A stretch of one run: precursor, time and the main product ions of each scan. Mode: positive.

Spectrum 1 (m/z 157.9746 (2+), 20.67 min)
```
[57.9351, 68]
[72.0808, 25]
[75.9453, 43]
[93.9559, 59]
[98.9613, 29]
[98.9754, 91]
[116.9720, 1000]
[131.9955, 90]
[134.9586, 83]
[134.9964, 30]
[152.9692, 380]
[170.9799, 57]
[175.9852, 54]
```

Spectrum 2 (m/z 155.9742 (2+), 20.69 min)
```
[70.9579, 313]
[72.9371, 74]
[83.0604, 22]
[88.9684, 61]
[90.9477, 35]
[95.0604, 45]
[110.0713, 696]
[111.9844, 341]
[114.9476, 27]
[129.9951, 52]
[132.9583, 1000]
[150.9689, 598]
[155.9743, 93]
[173.9849, 49]
```

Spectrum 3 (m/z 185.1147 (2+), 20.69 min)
```
[60.0810, 94]
[61.0844, 115]
[72.0763, 22]
[86.0964, 30]
[87.0998, 1000]
[98.9842, 35]
[105.1105, 41]
[124.9999, 448]
[126.0032, 264]
[185.1149, 505]
```

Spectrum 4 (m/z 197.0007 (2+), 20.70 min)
```
[70.9579, 181]
[72.9370, 35]
[88.9684, 72]
[90.9477, 30]
[111.9844, 799]
[113.9637, 45]
[114.9474, 53]
[129.9951, 254]
[132.9583, 783]
[150.9689, 1000]
[155.9743, 926]
[168.9794, 22]
[173.9849, 813]
```

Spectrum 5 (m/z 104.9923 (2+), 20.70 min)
```
[56.5994, 178]
[57.4208, 180]
[57.5083, 166]
[59.0494, 308]
[60.7199, 176]
[61.0287, 263]
[64.6278, 178]
[65.9225, 185]
[70.7643, 200]
[74.0192, 194]
[75.6318, 191]
[79.0542, 335]
[83.3959, 185]
[83.4154, 199]
[84.0922, 193]
[87.0441, 1000]
[91.6215, 405]
[95.0491, 456]
```

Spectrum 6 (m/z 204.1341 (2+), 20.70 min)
```
[84.0808, 1000]
[101.1074, 21]
[129.1022, 79]
[187.1077, 138]
[204.1343, 64]
```

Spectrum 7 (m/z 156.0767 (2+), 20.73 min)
```
[70.9579, 311]
[72.9371, 93]
[88.9684, 61]
[90.9477, 31]
[95.0604, 32]
[110.0713, 601]
[111.9844, 368]
[114.9476, 28]
[129.9950, 60]
[132.9583, 1000]
[150.9689, 695]
[156.0768, 122]
[173.9849, 45]
```

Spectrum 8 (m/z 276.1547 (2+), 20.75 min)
```
[70.0652, 51]
[84.0444, 82]
[84.0808, 1000]
[85.0841, 280]
[101.1073, 47]
[102.1107, 37]
[129.1022, 128]
[130.0500, 120]
[130.0863, 497]
[130.1056, 84]
[147.0764, 40]
[147.1128, 204]
[148.0798, 33]
[167.1179, 143]
[175.1191, 43]
[213.1235, 97]
[259.1284, 68]
[259.1504, 28]
```

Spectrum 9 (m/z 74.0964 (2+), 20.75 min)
```
[56.0498, 30]
[57.0338, 36]
[74.0964, 1000]
```

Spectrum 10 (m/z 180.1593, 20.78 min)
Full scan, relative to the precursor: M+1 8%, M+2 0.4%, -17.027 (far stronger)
```
[55.4220, 677]
[59.2341, 766]
[61.7554, 746]
[65.7262, 876]
[72.4723, 781]
[77.7781, 757]
[87.4308, 820]
[115.1780, 881]
[144.3998, 943]
[159.7409, 1000]
```

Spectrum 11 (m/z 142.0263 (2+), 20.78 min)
```
[55.0546, 422]
[57.0702, 1000]
[60.0447, 179]
[69.9610, 28]
[83.0856, 96]
[91.6213, 27]
[96.0889, 33]
[101.0962, 31]
[116.9718, 50]
[118.9674, 317]
[119.0193, 106]
[123.6889, 24]
[131.9619, 29]
[137.0295, 28]
[142.0265, 234]
```

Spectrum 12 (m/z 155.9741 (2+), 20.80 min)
```
[70.9579, 329]
[72.9372, 95]
[83.0604, 21]
[88.9684, 67]
[90.9477, 29]
[95.0604, 58]
[110.0713, 756]
[111.9844, 375]
[114.9476, 26]
[129.9951, 65]
[132.9583, 1000]
[150.9689, 706]
[155.9743, 97]
[173.9849, 58]
```

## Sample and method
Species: Mus musculus
Acquired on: Thermo Exactive Plus Orbitrap
Sample: method: HILIC, positive mode; time: 9 h; treatment: cystine starvation; material: bone marrow-derived macrophages; genotype: wild type; chromatography: HILIC; XBridge BEH Amide (150 x 2.1mm, 2.5um)
Study: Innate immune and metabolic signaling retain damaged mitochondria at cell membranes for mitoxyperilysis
